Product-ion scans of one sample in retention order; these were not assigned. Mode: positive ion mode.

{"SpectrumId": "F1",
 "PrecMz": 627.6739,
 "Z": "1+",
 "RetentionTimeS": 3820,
 "peaks": [[609.4517,0.03],[496.5441,1.00],[132.1380,0.19]]}

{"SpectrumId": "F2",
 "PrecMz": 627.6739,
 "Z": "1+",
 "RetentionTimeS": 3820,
 "peaks": [[611.5173,0.02],[610.5481,0.16],[609.6321,0.48],[608.9017,0.20],[497.3389,1.00],[482.5756,0.02],[369.3459,0.02],[341.4055,0.14],[132.0812,0.08]]}

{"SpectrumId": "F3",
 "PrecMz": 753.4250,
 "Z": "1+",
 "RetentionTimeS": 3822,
 "peaks": [[736.2878,0.46],[734.8976,0.04],[697.5929,0.07],[392.2845,0.02],[379.3785,1.00],[361.3579,0.36],[339.9745,0.20]]}

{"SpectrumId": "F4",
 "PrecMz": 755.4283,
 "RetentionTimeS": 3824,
 "peaks": [[738.4989,0.59],[737.8694,0.42],[736.6683,0.10],[699.6531,0.06],[698.6074,0.05],[697.6995,0.03],[696.6545,0.05],[695.5635,0.05],[624.7478,0.23],[614.6830,0.06],[381.4007,0.79],[380.4021,0.54],[379.3677,1.00],[363.3712,0.27],[362.3946,0.20],[361.3793,0.34],[341.9965,0.19],[340.9894,0.09],[340.0060,0.15],[277.3018,0.02]]}

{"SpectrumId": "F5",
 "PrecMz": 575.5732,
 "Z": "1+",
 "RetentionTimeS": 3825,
 "peaks": [[557.6243,1.00],[519.5591,0.12],[491.4485,0.15],[463.4280,0.10],[449.4420,0.16],[435.4437,0.13],[421.4042,0.14],[407.4092,0.17],[393.3763,0.17],[379.3437,0.15],[365.3695,0.19],[351.3286,0.15],[337.2885,0.15],[323.2859,0.16],[309.2532,0.16],[295.2393,0.14],[281.2023,0.15],[267.1772,0.14],[253.2025,0.16],[252.2489,0.21],[239.1839,0.10],[225.1446,0.11]]}

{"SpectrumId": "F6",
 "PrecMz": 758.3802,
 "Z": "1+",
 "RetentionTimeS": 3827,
 "peaks": [[758.3803,0.10],[429.0876,0.03],[415.0355,0.08],[359.0274,0.10],[355.0688,0.07],[344.9753,0.03],[341.0168,0.07],[339.2885,0.07],[299.0608,0.16],[285.0088,0.02],[281.0504,0.11],[239.0942,0.03],[225.0424,0.05],[221.0837,0.06],[184.0728,1.00],[167.0549,0.02],[149.0445,0.11]]}

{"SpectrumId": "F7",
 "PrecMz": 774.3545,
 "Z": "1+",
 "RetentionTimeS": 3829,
 "peaks": [[757.6898,0.04],[756.7618,0.17],[755.8121,0.09],[742.8357,0.02],[731.6705,0.05],[714.7758,0.02],[633.6976,0.42],[632.7188,0.05],[589.5690,0.03],[390.2563,0.04],[185.0026,0.03],[184.0387,1.00]]}

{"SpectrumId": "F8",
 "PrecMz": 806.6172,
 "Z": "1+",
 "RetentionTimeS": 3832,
 "peaks": [[798.1143,0.13],[789.8250,0.29],[788.8256,1.00],[788.0963,0.20],[777.0940,0.09],[774.8646,0.15],[770.8708,0.10],[763.5647,0.30],[748.7738,0.13],[747.6284,0.58],[746.9227,0.24],[719.5005,0.12],[682.7130,0.29],[665.7804,0.75],[663.7322,0.10],[626.8824,0.16],[623.6801,0.23],[621.6449,0.14],[446.3439,0.13],[420.4706,0.29],[392.4269,0.17],[184.0055,0.81]]}

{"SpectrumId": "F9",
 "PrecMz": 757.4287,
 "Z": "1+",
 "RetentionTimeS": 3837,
 "peaks": [[740.9696,0.04],[740.1213,1.00],[738.7202,0.18],[725.7896,0.05],[721.8123,0.04],[699.6172,0.04],[698.6187,0.07],[697.7595,0.13],[696.6549,0.03],[669.8051,0.03],[504.6991,0.03],[383.4510,0.07],[382.4036,0.11],[381.4231,0.54],[380.3815,0.32],[379.3676,0.13],[364.3465,0.04],[363.3826,0.24],[343.1241,0.04],[342.0508,0.10],[341.0266,0.04],[184.1055,0.07]]}

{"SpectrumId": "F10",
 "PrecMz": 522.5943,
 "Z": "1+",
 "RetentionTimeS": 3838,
 "peaks": [[522.6005,1.00],[284.2944,0.04],[270.2784,0.01],[256.2628,0.04]]}

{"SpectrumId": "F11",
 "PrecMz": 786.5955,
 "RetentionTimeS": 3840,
 "peaks": [[769.8130,0.03],[768.8326,0.14],[767.8326,0.09],[754.7263,0.03],[737.6414,0.11],[727.6301,0.06],[726.7252,0.07],[725.8673,0.03],[645.7242,0.14],[601.6265,0.04],[522.4441,0.02],[439.4044,0.02],[184.0310,1.00]]}

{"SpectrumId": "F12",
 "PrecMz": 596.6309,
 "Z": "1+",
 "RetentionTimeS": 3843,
 "peaks": [[579.6718,0.34],[578.7150,1.00],[577.7207,0.26],[356.4297,0.45],[300.3720,0.47],[296.3294,0.17],[295.2884,0.12],[272.2964,0.17],[268.3043,0.14],[267.3052,0.11]]}

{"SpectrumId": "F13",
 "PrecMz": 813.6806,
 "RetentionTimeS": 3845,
 "peaks": [[796.6985,0.02],[795.7504,0.36],[754.5760,0.06],[726.5442,0.03],[672.8335,0.02],[628.6060,0.10],[184.0064,1.00]]}

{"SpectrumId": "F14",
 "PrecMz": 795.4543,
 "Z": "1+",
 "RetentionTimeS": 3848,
 "peaks": [[617.6384,0.06],[427.3286,0.02],[283.2816,0.07],[282.2780,0.12],[265.2709,0.51],[264.2676,1.00],[253.2714,0.05],[252.2675,0.11],[185.0764,0.03],[184.0726,0.36]]}

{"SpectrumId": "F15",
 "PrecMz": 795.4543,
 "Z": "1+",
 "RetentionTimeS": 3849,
 "peaks": [[777.8027,0.13],[776.8640,0.05],[763.8219,0.02],[752.7839,0.03],[736.7407,0.10],[735.8315,0.03],[671.7189,0.10],[664.9399,0.02],[654.6709,0.10],[633.7319,0.28],[632.7042,0.14],[617.6680,0.18],[616.7088,0.08],[615.6976,1.00],[614.7067,0.58],[603.7628,0.04],[602.7346,0.03],[444.4926,0.02],[368.4391,0.02],[265.2381,0.23],[264.2512,0.52],[184.0242,0.05]]}

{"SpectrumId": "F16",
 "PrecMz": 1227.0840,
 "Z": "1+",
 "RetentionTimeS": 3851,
 "peaks": [[1210.2924,0.03],[1209.1636,0.22],[1169.0499,0.03],[1166.9056,0.03],[1058.2626,0.02],[1043.1279,0.03],[944.0267,0.02],[942.9794,0.02],[842.8132,0.02],[839.0155,0.02],[827.7233,0.03],[791.3241,0.02],[765.5081,0.02],[650.5969,0.02],[622.5790,0.03],[615.7378,0.03],[600.5809,0.03],[597.5320,0.03],[592.4070,0.02],[523.4974,0.06],[522.6510,1.00],[504.3813,0.02]]}

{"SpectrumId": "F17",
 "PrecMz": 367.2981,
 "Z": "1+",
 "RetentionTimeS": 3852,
 "peaks": [[349.3517,0.05],[311.2766,0.09],[297.2687,0.09],[285.2701,0.03],[271.2364,0.08],[257.2541,1.00],[243.9576,0.03],[243.2076,0.73],[231.1942,0.09],[137.1205,0.42],[95.1124,0.03],[81.0788,0.13]]}

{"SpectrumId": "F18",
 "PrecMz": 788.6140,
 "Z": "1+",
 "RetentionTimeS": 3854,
 "peaks": [[772.8379,0.02],[771.7896,0.10],[770.8475,0.06],[604.6373,0.05],[185.0570,0.13],[184.0924,1.00]]}

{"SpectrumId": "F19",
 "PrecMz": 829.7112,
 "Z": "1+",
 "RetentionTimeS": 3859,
 "peaks": [[812.8044,0.03],[811.7638,0.30],[770.6432,0.04],[689.4557,0.03],[688.7229,1.00],[687.7838,0.07],[184.0117,0.58]]}

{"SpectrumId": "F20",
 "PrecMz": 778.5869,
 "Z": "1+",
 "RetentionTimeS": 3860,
 "peaks": [[761.7518,0.04],[760.7698,0.07],[759.7971,0.02],[743.6603,0.14],[705.5706,0.06],[654.7078,1.00],[637.6245,0.03],[392.3657,0.09],[387.3409,0.05],[184.0320,0.03]]}

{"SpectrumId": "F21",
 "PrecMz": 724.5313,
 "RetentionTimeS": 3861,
 "peaks": [[708.6191,0.07],[707.6600,0.72],[706.7675,0.84],[705.9717,0.47],[694.6910,0.09],[689.6680,0.17],[688.7258,0.11],[681.6846,0.16],[668.6057,0.13],[667.5586,0.07],[666.7834,0.12],[665.7074,0.09],[664.7378,0.12],[663.9036,0.12],[636.6431,0.07],[627.6312,0.07],[600.5739,0.10],[599.6364,0.09],[364.2497,1.00],[361.2997,0.27],[337.3848,0.14],[309.3630,0.13]]}

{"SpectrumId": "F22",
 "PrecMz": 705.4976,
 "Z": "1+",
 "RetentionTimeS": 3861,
 "peaks": [[705.4990,0.87],[580.3632,0.08],[579.3581,1.00],[454.2219,0.04],[453.2180,0.63],[327.0773,0.21]]}

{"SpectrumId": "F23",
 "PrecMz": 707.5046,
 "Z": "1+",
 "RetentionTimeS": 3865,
 "peaks": [[707.5057,1.00],[581.3652,0.72],[580.3625,0.96],[579.3583,0.20],[455.2245,0.26],[454.2217,0.59],[453.2181,0.30],[329.0831,0.04],[328.0808,0.16],[327.0773,0.17]]}

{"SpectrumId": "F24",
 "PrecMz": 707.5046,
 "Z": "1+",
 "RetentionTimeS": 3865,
 "peaks": [[581.3129,0.20],[580.3351,1.00],[454.3871,0.08],[453.4157,0.05]]}

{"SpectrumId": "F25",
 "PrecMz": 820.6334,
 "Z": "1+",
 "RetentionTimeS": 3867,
 "peaks": [[811.5773,0.07],[803.8013,0.31],[802.8589,0.89],[801.9910,0.09],[788.8572,0.13],[785.3044,0.10],[777.7716,0.11],[761.7830,0.40],[760.9431,0.21],[760.2577,0.08],[696.6997,0.08],[679.8135,0.18],[679.1305,0.08],[640.7450,0.33],[635.6063,0.23],[564.5570,0.11],[536.6423,0.08],[493.4529,0.08],[264.2199,0.09],[186.0728,0.16],[184.9949,0.22],[184.0178,1.00]]}

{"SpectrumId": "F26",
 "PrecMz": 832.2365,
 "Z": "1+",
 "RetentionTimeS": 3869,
 "peaks": [[489.0542,0.02],[429.0873,0.06],[418.9936,0.06],[415.0350,0.22],[400.9836,0.08],[359.0272,0.25],[355.0687,1.00],[344.9752,0.08],[341.0166,0.15],[326.9642,0.03],[299.0606,0.44],[295.1022,0.02],[285.0086,0.23],[281.0501,0.30],[266.9978,0.04],[239.0941,0.21],[225.0421,0.19],[221.0836,0.37],[184.0727,0.06],[167.0548,0.07],[149.0444,0.31],[147.0652,0.03]]}

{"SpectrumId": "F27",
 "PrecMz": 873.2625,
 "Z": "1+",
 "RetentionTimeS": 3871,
 "peaks": [[689.5805,0.05],[671.3712,0.04],[661.1624,0.03],[635.4726,0.04],[600.9777,0.03],[533.1028,0.04],[401.0593,0.04],[393.2313,0.04],[356.1654,0.03],[185.0772,0.07],[184.0726,1.00],[140.1730,0.03]]}

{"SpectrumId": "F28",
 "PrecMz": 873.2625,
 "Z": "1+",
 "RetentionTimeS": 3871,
 "peaks": [[856.9155,0.12],[855.8698,0.51],[854.8710,0.68],[841.0569,0.15],[837.9996,0.06],[830.5638,0.09],[829.6271,0.18],[815.8746,0.07],[814.7236,0.58],[813.7010,1.00],[812.8474,0.18],[812.1272,0.06],[785.7975,0.07],[785.0088,0.08],[688.7412,0.11],[687.7716,0.11],[617.6454,0.07],[605.7472,0.07],[599.6094,0.13],[562.5881,0.10],[550.4319,0.07],[184.0711,0.18]]}

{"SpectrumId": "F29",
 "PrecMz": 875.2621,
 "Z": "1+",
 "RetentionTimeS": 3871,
 "peaks": [[763.5388,0.04],[741.1294,0.03],[734.6152,0.11],[733.6098,0.15],[525.9059,0.03],[520.5552,0.04],[457.0239,0.04],[371.7969,0.04],[328.8846,0.04],[318.1294,0.03],[263.9760,0.04],[255.2343,0.04],[227.2001,0.06],[185.0759,0.08],[184.0727,1.00],[164.0072,0.08],[133.9571,0.03],[121.1014,0.04],[120.9659,0.08]]}

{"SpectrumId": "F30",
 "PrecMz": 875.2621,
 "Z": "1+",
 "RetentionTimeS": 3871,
 "peaks": [[858.8513,0.08],[857.9523,0.44],[856.9037,0.38],[840.1689,0.06],[832.8784,0.27],[831.8062,0.55],[817.5560,0.05],[816.7679,0.40],[815.6013,1.00],[787.5436,0.14],[751.7966,0.05],[742.0967,0.05],[734.7646,0.22],[733.7524,0.55],[692.6331,0.06],[690.6704,0.17],[689.8416,0.11],[636.6891,0.05],[601.6648,0.06],[323.0638,0.05],[283.3378,0.05],[184.0594,0.15]]}

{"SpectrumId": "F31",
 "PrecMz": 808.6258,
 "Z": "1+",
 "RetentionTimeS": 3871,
 "peaks": [[278.2831,0.11],[264.2676,0.17],[252.2678,0.02],[184.0727,1.00],[146.9812,0.08],[124.9994,0.05]]}

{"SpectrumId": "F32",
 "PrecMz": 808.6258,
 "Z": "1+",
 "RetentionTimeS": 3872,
 "peaks": [[791.8066,0.06],[790.7094,0.40],[776.7318,0.05],[765.6544,0.07],[750.6713,0.04],[749.5762,1.00],[721.7086,0.03],[710.7635,0.03],[667.7091,0.07],[646.8058,0.24],[630.8199,0.07],[629.7158,0.03],[628.7295,0.66],[625.6155,0.23],[623.7016,0.06],[616.7496,0.04],[448.4048,0.41],[417.4418,0.03],[392.3914,0.11],[361.3544,0.09],[264.2469,0.19],[184.0583,0.52]]}

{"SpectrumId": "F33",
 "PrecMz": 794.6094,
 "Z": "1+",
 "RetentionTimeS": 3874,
 "peaks": [[632.6287,0.03],[616.6366,0.04],[368.3861,0.02],[282.2777,0.10],[264.2676,1.00],[252.2676,0.12],[184.0726,0.55]]}

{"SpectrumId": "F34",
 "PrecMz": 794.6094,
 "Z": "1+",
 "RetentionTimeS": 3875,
 "peaks": [[777.7872,0.04],[776.6532,0.16],[762.8296,0.03],[758.8317,0.02],[736.7196,0.02],[735.6309,0.12],[734.5596,0.02],[707.6781,0.02],[670.7146,0.20],[653.6851,0.26],[632.8151,0.33],[616.7021,0.19],[614.7086,1.00],[613.5102,0.02],[611.6714,0.02],[605.6744,0.04],[602.6736,0.06],[493.4864,0.05],[264.3238,0.57],[184.0203,0.13]]}

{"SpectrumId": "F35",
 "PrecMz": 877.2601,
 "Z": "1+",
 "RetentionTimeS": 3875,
 "peaks": [[860.6992,0.18],[859.9036,0.83],[858.8408,0.37],[845.8693,0.12],[844.8883,0.09],[841.7642,0.11],[840.8635,0.13],[834.8492,0.18],[833.8521,0.31],[832.9996,0.10],[818.7491,0.45],[817.8157,0.58],[816.8508,0.23],[789.5768,0.11],[760.4999,0.12],[736.7518,0.46],[735.7363,0.69],[694.7782,0.21],[693.9574,0.15],[691.7334,0.12],[620.7240,0.12],[184.0158,1.00]]}

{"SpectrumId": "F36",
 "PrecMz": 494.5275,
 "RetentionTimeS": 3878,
 "peaks": [[477.4832,0.17],[476.4742,0.61],[459.3895,0.05],[450.7016,0.05],[440.3743,0.03],[439.2843,1.00],[436.5348,0.09],[435.4851,0.04],[419.5153,0.02],[402.4609,0.05],[396.4594,0.02],[383.3266,0.04],[370.4018,0.04],[352.8954,0.02],[272.2843,0.05],[268.3019,0.03],[256.2552,0.02],[254.2839,0.03],[228.2222,0.02]]}

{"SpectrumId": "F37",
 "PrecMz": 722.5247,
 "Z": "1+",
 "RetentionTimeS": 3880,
 "peaks": [[706.5677,0.03],[705.5555,1.00],[704.8750,0.24],[703.8087,0.04],[690.5564,0.03],[687.8812,0.04],[663.5857,0.06],[662.6641,0.04],[607.5584,0.04],[596.4038,0.26],[595.4492,0.70],[594.4429,0.28],[593.4314,0.04],[582.5334,0.08],[581.4561,0.32],[580.4730,0.14],[579.7517,0.03],[469.3364,0.04],[468.3606,0.04],[455.3396,0.06],[454.2904,0.04],[364.3774,0.03]]}

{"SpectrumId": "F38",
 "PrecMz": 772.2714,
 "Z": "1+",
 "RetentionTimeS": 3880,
 "peaks": [[369.1208,0.14],[359.0279,0.03],[355.0690,0.12],[313.1129,0.06],[299.0609,0.46],[295.1024,0.33],[285.0089,0.03],[281.0504,0.31],[239.0943,0.57],[227.0216,0.03],[225.0424,0.76],[221.0838,1.00],[209.0110,0.04],[207.0317,0.08],[184.0729,0.37],[167.0550,0.14],[149.0445,0.58],[147.0652,0.05]]}

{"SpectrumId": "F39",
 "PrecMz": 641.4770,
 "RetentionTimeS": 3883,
 "peaks": [[624.5947,0.13],[623.6514,0.60],[622.7807,0.13],[585.5813,0.06],[524.7678,0.05],[510.6643,1.00],[496.7225,0.13],[370.4572,0.04]]}

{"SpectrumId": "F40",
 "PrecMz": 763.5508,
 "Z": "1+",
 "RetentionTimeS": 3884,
 "peaks": [[747.6188,0.06],[746.6660,0.12],[745.8240,0.39],[744.8582,0.21],[731.6639,0.17],[728.9141,0.06],[727.7710,0.04],[705.7034,0.07],[703.8146,0.05],[646.7089,0.05],[578.6824,0.68],[577.6390,0.05],[551.6824,0.08],[535.5404,0.04],[507.5721,0.25],[506.4149,0.06],[493.4221,0.18],[407.4645,0.07],[321.9976,0.05],[185.9744,0.04],[184.9814,0.15],[184.0040,1.00]]}

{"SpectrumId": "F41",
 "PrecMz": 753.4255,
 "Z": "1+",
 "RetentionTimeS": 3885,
 "peaks": [[737.0189,0.02],[736.2583,0.56],[734.9471,0.11],[710.6412,0.02],[708.7468,0.03],[707.6599,0.03],[697.7155,0.11],[696.6753,0.09],[622.7640,0.03],[393.4363,0.07],[392.4208,0.10],[379.3891,1.00],[362.3532,0.03],[361.3547,0.38],[339.9950,0.21]]}

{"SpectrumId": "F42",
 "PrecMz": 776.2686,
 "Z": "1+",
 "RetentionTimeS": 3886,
 "peaks": [[301.0580,0.06],[300.0617,0.04],[299.0614,0.04],[283.0475,0.04],[281.0501,0.04],[241.0911,0.05],[240.0948,0.04],[239.0942,0.10],[228.0380,0.02],[227.0386,0.11],[226.0421,0.07],[225.0423,0.16],[223.0801,0.10],[222.0844,0.07],[221.0839,0.15],[185.0765,0.06],[184.0729,1.00],[167.0549,0.04],[151.0411,0.06],[150.0434,0.03],[149.0446,0.16],[124.9997,0.05]]}

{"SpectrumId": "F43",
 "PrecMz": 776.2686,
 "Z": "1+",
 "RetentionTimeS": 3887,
 "peaks": [[759.1606,1.00],[758.1045,0.34],[591.6410,0.18],[392.4338,0.24],[373.1375,0.31],[372.1403,0.39],[371.1404,0.91],[370.1372,0.39],[369.1842,0.33],[299.0797,0.16],[298.1098,0.25],[297.0987,0.72],[296.1380,0.37],[295.1179,0.49],[283.0507,0.20],[224.0763,0.16],[223.0757,0.61],[222.0543,0.39],[221.1079,0.62],[209.0086,0.19],[207.0157,0.20],[184.0698,0.72]]}

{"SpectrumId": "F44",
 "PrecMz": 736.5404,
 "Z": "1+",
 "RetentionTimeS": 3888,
 "peaks": [[719.6614,0.56],[718.7592,1.00],[717.9062,0.17],[705.6818,0.18],[704.9778,0.11],[701.7159,0.59],[700.7670,0.07],[690.7574,0.08],[680.6813,0.11],[678.6543,0.13],[677.7296,0.08],[676.6473,0.15],[623.9044,0.11],[610.5626,0.07],[185.1192,0.09],[184.0376,0.22]]}

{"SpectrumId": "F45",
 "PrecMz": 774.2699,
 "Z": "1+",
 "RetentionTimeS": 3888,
 "peaks": [[301.0580,0.19],[300.0622,0.15],[299.0610,0.34],[297.0996,0.14],[296.1031,0.11],[295.1026,0.27],[283.0474,0.11],[282.0510,0.11],[281.0504,0.29],[241.0910,0.15],[240.0952,0.16],[239.0944,0.57],[227.0383,0.18],[226.0429,0.20],[225.0424,0.76],[223.0804,0.24],[222.0842,0.22],[221.0839,1.00],[184.0729,0.56],[167.0550,0.16],[151.0412,0.10],[149.0445,0.72]]}

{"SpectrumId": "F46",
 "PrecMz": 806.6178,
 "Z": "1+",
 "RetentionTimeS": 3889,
 "peaks": [[789.8296,0.14],[788.7249,1.00],[775.8438,0.06],[774.8170,0.16],[771.9454,0.20],[763.6995,0.09],[748.6899,0.10],[747.6555,0.55],[747.0100,0.10],[734.7560,0.05],[719.5808,0.25],[715.1943,0.05],[705.5222,0.13],[682.7937,0.11],[666.7169,0.06],[665.6708,0.36],[623.6204,0.09],[621.6166,0.10],[510.6844,0.06],[420.3481,0.08],[392.3610,0.06],[184.1122,0.40]]}

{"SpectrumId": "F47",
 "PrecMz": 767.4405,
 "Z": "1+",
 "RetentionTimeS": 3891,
 "peaks": [[750.5349,0.33],[749.7850,0.35],[748.8635,0.11],[735.8029,0.03],[724.7169,0.02],[723.7046,0.03],[711.6541,0.16],[710.6195,0.04],[709.6436,0.04],[708.6371,0.06],[707.6340,0.06],[693.6620,0.04],[636.7739,0.05],[626.6267,0.18],[625.6428,0.03],[604.7965,0.03],[587.6743,0.03],[586.7080,0.07],[393.4366,1.00],[375.4428,0.38],[340.0551,0.16],[264.2499,0.06]]}

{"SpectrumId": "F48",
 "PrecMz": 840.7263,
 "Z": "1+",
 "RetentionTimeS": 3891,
 "peaks": [[825.5201,0.03],[775.5411,0.05],[755.4581,0.03],[713.4110,0.04],[657.6312,0.20],[656.6252,0.05],[635.6505,0.03],[227.1990,0.03],[207.9977,0.02],[185.0763,0.06],[184.0728,1.00],[146.9814,0.21],[131.0853,0.04],[124.9995,0.07],[119.0853,0.07]]}

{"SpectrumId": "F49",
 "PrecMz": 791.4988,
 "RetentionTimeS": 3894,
 "peaks": [[774.6338,0.12],[773.9830,0.20],[772.7611,0.05],[761.6881,0.03],[759.7036,0.04],[758.7678,0.03],[747.6290,0.03],[650.6846,0.03],[649.5865,0.03],[607.6288,0.03],[606.6185,1.00],[605.6550,0.13],[435.4823,0.83],[434.7016,0.04],[417.4351,0.47],[321.9584,0.18],[186.0708,0.02],[185.0016,0.03],[184.0086,0.21]]}

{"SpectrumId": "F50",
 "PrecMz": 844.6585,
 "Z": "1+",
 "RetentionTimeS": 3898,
 "peaks": [[827.8077,0.11],[826.8660,0.47],[825.9502,0.10],[814.9188,0.02],[812.8419,0.05],[809.9030,0.03],[808.8665,0.04],[801.8632,0.03],[786.8394,0.07],[785.7384,0.21],[784.6638,0.10],[727.5242,0.02],[703.8076,0.24],[702.7635,0.05],[682.9777,0.02],[659.7037,0.28],[597.5919,0.07],[561.6746,0.02],[560.5826,0.03],[367.3815,0.14],[184.8844,0.07],[184.0324,1.00]]}

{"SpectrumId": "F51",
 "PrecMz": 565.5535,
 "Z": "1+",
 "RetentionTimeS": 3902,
 "peaks": [[548.5464,0.15],[547.6694,0.56],[546.6915,0.25],[537.6558,0.30],[536.6565,0.30],[523.5974,0.06],[522.6537,0.05],[506.5992,0.13],[505.5649,0.11],[327.3433,0.26],[310.3020,0.20],[309.3219,1.00],[299.3393,0.24],[298.3049,0.12],[297.2756,0.13],[296.3174,0.05],[291.3276,0.08],[282.2672,0.23],[281.2850,0.66],[267.2676,0.08],[253.2486,0.08],[169.0372,0.06]]}

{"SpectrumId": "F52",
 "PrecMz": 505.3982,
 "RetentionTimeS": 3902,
 "peaks": [[488.5217,1.00],[486.9471,0.11],[421.4850,0.16],[393.4265,0.14],[365.4287,0.17],[362.4471,0.08],[351.3982,0.16],[337.3597,0.15],[295.3589,0.12],[281.3492,0.09],[267.2262,0.09],[253.2354,0.07],[236.2885,0.07],[235.2768,0.07],[193.2404,0.16],[179.2273,0.07],[165.1935,0.10],[151.1770,0.20],[137.1283,0.10],[123.1268,0.14],[111.1286,0.06],[109.1233,0.07]]}

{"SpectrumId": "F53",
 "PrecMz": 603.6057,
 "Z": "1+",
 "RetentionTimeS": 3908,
 "peaks": [[586.6964,0.06],[585.6956,1.00],[567.6519,0.11],[547.7045,0.08],[533.6035,0.08],[519.6196,0.13],[505.5805,0.10],[491.5729,0.09],[477.5384,0.14],[463.5313,0.14],[449.4670,0.11],[435.4692,0.12],[421.4348,0.12],[407.4338,0.11],[393.3816,0.11],[379.4365,0.10],[365.3951,0.09],[351.3403,0.09],[337.3483,0.08],[323.3516,0.07],[253.2627,0.09],[252.3048,0.14]]}

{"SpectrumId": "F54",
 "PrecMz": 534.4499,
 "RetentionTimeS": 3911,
 "peaks": [[525.7916,0.03],[517.5992,0.46],[516.5926,1.00],[515.7211,0.18],[505.5844,0.21],[504.6167,0.07],[499.0435,0.10],[492.5360,0.04],[490.5622,0.06],[478.5729,0.05],[476.5604,0.10],[446.4771,0.03],[441.4380,0.08],[348.4230,0.04],[309.3782,0.03],[296.3295,0.11],[282.3255,0.06],[280.3382,0.05],[269.1593,0.05],[268.2956,0.62],[266.2852,0.10],[231.1244,0.05]]}

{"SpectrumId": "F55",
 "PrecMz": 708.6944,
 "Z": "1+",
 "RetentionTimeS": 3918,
 "peaks": [[708.7019,0.22],[653.5032,1.00],[597.4415,0.37],[541.3730,0.02],[457.2851,0.02],[449.1694,0.03],[429.4902,0.02],[264.2653,0.03],[184.0728,0.02],[137.1326,0.02],[109.1010,0.04],[95.0853,0.02]]}

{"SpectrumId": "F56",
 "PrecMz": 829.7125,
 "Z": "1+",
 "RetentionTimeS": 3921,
 "peaks": [[812.9740,0.03],[811.8438,0.44],[811.0127,0.04],[797.8125,0.03],[771.7423,0.02],[688.7107,0.23],[577.5312,0.02],[183.9986,1.00]]}

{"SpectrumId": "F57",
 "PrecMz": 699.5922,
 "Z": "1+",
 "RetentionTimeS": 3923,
 "peaks": [[681.6876,0.41],[680.9219,0.06],[447.3272,0.04],[430.1304,0.02],[429.3339,1.00],[385.4142,0.02],[375.3011,0.16],[357.2966,0.46],[269.2512,0.05]]}

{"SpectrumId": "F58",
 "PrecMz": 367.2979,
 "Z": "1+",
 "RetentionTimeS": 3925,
 "peaks": [[349.2433,0.07],[311.3250,0.08],[297.2644,0.06],[285.2011,0.03],[271.2081,0.10],[257.9795,0.02],[257.1725,1.00],[243.8559,0.02],[243.1513,0.86],[231.1675,0.46],[137.1041,0.54],[95.0970,0.04],[81.0760,0.15]]}

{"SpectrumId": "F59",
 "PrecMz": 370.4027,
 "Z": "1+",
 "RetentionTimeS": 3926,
 "peaks": [[353.3336,0.29],[335.3699,0.03],[334.3709,0.04],[328.3022,0.08],[314.3676,0.08],[310.2815,0.06],[300.3697,1.00],[287.2344,0.02],[283.3379,0.05],[282.2694,0.04],[270.8965,0.02],[257.2546,0.04],[245.2927,0.03],[230.2825,0.03],[227.2794,0.02],[206.8271,0.02],[201.2140,0.04],[193.1260,0.03],[162.1585,0.03],[139.1814,0.02],[135.1271,0.03],[99.1307,0.03]]}

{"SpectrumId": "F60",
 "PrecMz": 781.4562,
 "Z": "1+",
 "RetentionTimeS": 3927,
 "peaks": [[764.3606,0.28],[763.0725,0.03],[408.1522,0.03],[407.4103,1.00],[389.4142,0.41],[339.9876,0.16]]}

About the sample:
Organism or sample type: Homo sapiens
Acquired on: LTQ Orbitrap Velos
Sample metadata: time: 0 h; material: primary lung fibroblasts; method: lipidomics LC-MS/MS, HSST3 column, positive mode; treatment: icMERS-CoV infection
Title: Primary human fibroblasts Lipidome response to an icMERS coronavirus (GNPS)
